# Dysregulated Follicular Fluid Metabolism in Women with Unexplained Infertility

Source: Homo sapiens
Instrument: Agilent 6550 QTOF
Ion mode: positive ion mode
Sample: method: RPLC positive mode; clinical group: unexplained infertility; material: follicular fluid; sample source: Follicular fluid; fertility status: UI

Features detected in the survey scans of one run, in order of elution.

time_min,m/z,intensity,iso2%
2.33,158.0182,7.0e2,-
2.33,150.0727,6.6e2,-
2.33,251.0495,6.5e2,-
2.33,317.0063,5.3e2,-
2.33,229.0653,5.2e2,-
2.33,234.0741,4.5e2,-
2.33,170.0186,4.4e2,-
2.33,369.3463,4.3e2,-
2.33,251.1228,4.0e2,-
2.33,128.9593,3.8e2,-
2.39,183.1094,9.9e3,-
2.39,137.0217,2.3e3,-
2.39,153.1245,1.6e3,-
2.39,153.0878,1.6e3,-
2.39,215.1220,1.4e3,-
2.39,187.0011,8.8e2,-
2.39,338.3365,6.8e2,-
2.39,174.0837,6.7e2,-
2.39,157.0504,6.5e2,-
2.39,118.9925,6.3e2,-
2.43,107.5424,5.3e3,-
2.43,258.1289,1.9e3,-
2.43,351.2070,1.7e3,-
2.43,148.0375,1.4e3,-
2.43,109.0385,1.4e3,-
2.43,290.1557,1.2e3,-
2.43,274.9789,9.3e2,-
2.43,231.0401,8.1e2,-
2.43,100.0506,7.7e2,-
2.43,198.0934,7.4e2,-
2.43,169.0474,7.2e2,-
2.43,240.0800,7.1e2,-
2.43,115.9566,7.0e2,-
2.43,267.1182,6.6e2,-
2.43,323.0904,5.4e2,-
2.43,219.0955,4.9e2,-
2.43,233.1141,4.6e2,-
2.43,335.0339,3.7e2,-
2.49,189.1568,6.1e3,-
2.49,316.2304,2.0e3,-
2.49,169.0870,1.6e3,-
2.49,256.2593,1.5e3,-
2.49,207.0982,9.0e2,-
2.49,176.1250,7.7e2,-
2.49,317.2392,6.1e2,-
2.49,286.1254,5.7e2,-
2.49,193.0459,5.6e2,-
2.49,321.1974,5.2e2,-
2.49,116.0087,4.6e2,-
2.53,112.0456,9.6e3,-
2.53,218.1712,4.1e3,-
2.53,121.0375,1.4e3,-
2.53,119.5659,1.2e3,-
2.53,155.0473,1.1e3,-
2.53,152.1141,1.0e3,-
2.53,159.0416,9.5e2,-
2.53,126.0550,8.9e2,-
2.53,199.0860,8.7e2,-
2.53,329.0249,6.6e2,-
2.53,238.0687,6.6e2,-
2.53,157.0947,6.2e2,-
2.53,256.0429,5.1e2,-
2.53,207.0573,3.9e2,-
2.55,154.0475,9.1e3,-
2.55,187.0903,8.4e3,-
2.55,110.0587,5.6e3,-
2.55,108.0430,3.7e3,-
2.55,163.0494,3.2e3,-
2.55,239.0780,3.1e3,-
2.55,151.0830,2.8e3,-
2.55,194.0786,2.8e3,-
2.55,248.1455,2.7e3,-
2.55,168.0624,2.1e3,-
2.55,178.0685,1.1e3,-
2.55,225.1075,9.1e2,-
2.55,331.2214,9.0e2,-
2.55,191.9373,8.6e2,-
2.55,150.0882,7.3e2,-
2.55,166.0480,6.6e2,-
2.55,137.1298,5.9e2,-
2.55,139.0150,5.9e2,-
2.55,209.0879,5.8e2,-
2.55,213.0723,5.5e2,-
2.55,263.0963,5.0e2,-
2.55,221.0808,4.4e2,-
2.55,178.9925,4.1e2,-
2.55,185.0276,4.1e2,-
2.61,145.0762,1.1e3,-
2.61,127.9767,8.3e2,-
2.61,207.0768,7.2e2,-
2.61,197.1140,6.9e2,-
2.61,285.1265,6.0e2,-
2.61,253.1032,4.6e2,-
2.61,114.9651,4.0e2,-
2.61,174.9514,3.8e2,-
2.68,209.1139,1.1e3,-
2.68,316.0089,8.3e2,-
2.68,243.9211,7.2e2,-
2.68,212.0888,6.6e2,-
2.68,268.0999,5.4e2,-
2.68,203.1446,4.7e2,-
2.68,147.9799,4.1e2,-
2.72,245.1248,5.2e3,-
2.72,162.0513,1.8e3,-
2.72,204.0043,1.0e3,-
2.72,181.1189,9.2e2,-
2.72,161.0691,8.6e2,-
2.72,258.0388,7.0e2,-
2.72,235.1244,5.8e2,-
2.72,194.0117,5.4e2,-
2.72,128.5739,5.3e2,-
2.72,214.0122,5.1e2,-
2.72,180.0180,4.8e2,-
2.74,144.0625,1.5e3,-
2.74,143.0702,1.4e3,-
2.74,142.0473,9.4e2,-
2.74,134.0680,7.7e2,-
2.74,133.9828,7.0e2,-
2.74,149.0348,4.1e2,-
2.79,124.0375,2.4e3,-
2.79,177.0307,2.4e3,-
2.79,174.1094,1.7e3,-
2.79,300.9118,4.9e2,-
2.79,198.0519,4.7e2,-
2.79,165.0172,4.4e2,-
2.84,155.0680,1.4e3,-
2.84,147.0529,1.3e3,-
2.84,215.0850,1.0e3,-
2.84,146.9923,8.1e2,-
2.84,199.0441,5.1e2,-
2.84,215.0144,5.1e2,-
2.89,145.0470,4.3e3,-
2.89,190.0295,2.1e3,-
2.89,173.0469,2.0e3,-
2.89,179.1033,9.9e2,-
2.89,144.9797,8.0e2,-
2.89,173.0096,7.2e2,-
2.89,253.0083,6.0e2,-
2.89,133.0406,5.8e2,-
2.89,253.1402,5.4e2,-
2.89,111.9662,4.9e2,-
2.90,152.0523,2.4e3,-
2.90,172.0140,1.5e3,-
2.90,192.0151,1.2e3,-
2.90,276.9746,1.1e3,-
2.90,256.1116,1.0e3,-
2.90,159.0635,9.6e2,-
2.90,145.0733,9.4e2,-
2.90,186.9985,8.4e2,-
2.90,117.0203,8.2e2,-
2.90,198.0916,6.8e2,-
2.90,114.1258,5.6e2,-
2.90,131.1598,4.8e2,-
2.90,154.1282,4.7e2,-
2.92,152.0679,5.3e3,-
2.92,167.1035,2.2e3,-
2.92,151.1091,1.8e3,-
2.92,149.0934,1.3e3,-
2.92,239.0483,1.2e3,-
2.92,157.0496,7.2e2,-
2.92,310.7552,6.7e2,-
2.92,333.0200,6.6e2,-
2.92,231.1092,6.3e2,-
2.92,216.0607,5.9e2,-
2.92,221.0765,5.1e2,-
2.92,252.1040,4.8e2,-
2.92,138.0233,4.0e2,-
2.92,253.2119,4.0e2,-
2.94,200.1245,3.0e3,-
2.94,156.0991,1.9e3,-
2.94,100.0372,1.3e3,-
2.94,239.9706,7.3e2,-
2.94,317.0073,5.9e2,-
2.94,276.1758,5.5e2,-
2.94,149.9399,5.2e2,-
2.94,310.9390,5.2e2,-
2.94,260.1457,4.8e2,-
2.94,256.0445,4.5e2,-
2.98,293.2389,4.4e3,-
2.98,251.1566,1.6e3,-
2.98,233.0759,1.4e3,-
2.98,140.0670,1.3e3,-
2.98,199.0902,9.5e2,-
2.98,191.1021,6.8e2,-
2.98,261.0837,6.4e2,-
2.98,203.1037,5.6e2,-
2.98,267.0737,5.3e2,-
2.98,243.0797,5.2e2,-
2.98,114.0333,4.8e2,-
3.04,151.0368,2.5e3,-
3.04,139.0490,2.0e3,-
3.04,183.1025,1.1e3,-
3.04,198.1092,1.1e3,-
3.04,195.0613,9.8e2,-
3.04,169.1216,8.5e2,-
3.04,167.0837,8.1e2,-
3.04,316.1703,7.5e2,-
3.04,200.1608,6.6e2,-
3.04,287.0499,5.3e2,-
3.04,302.9073,4.7e2,-
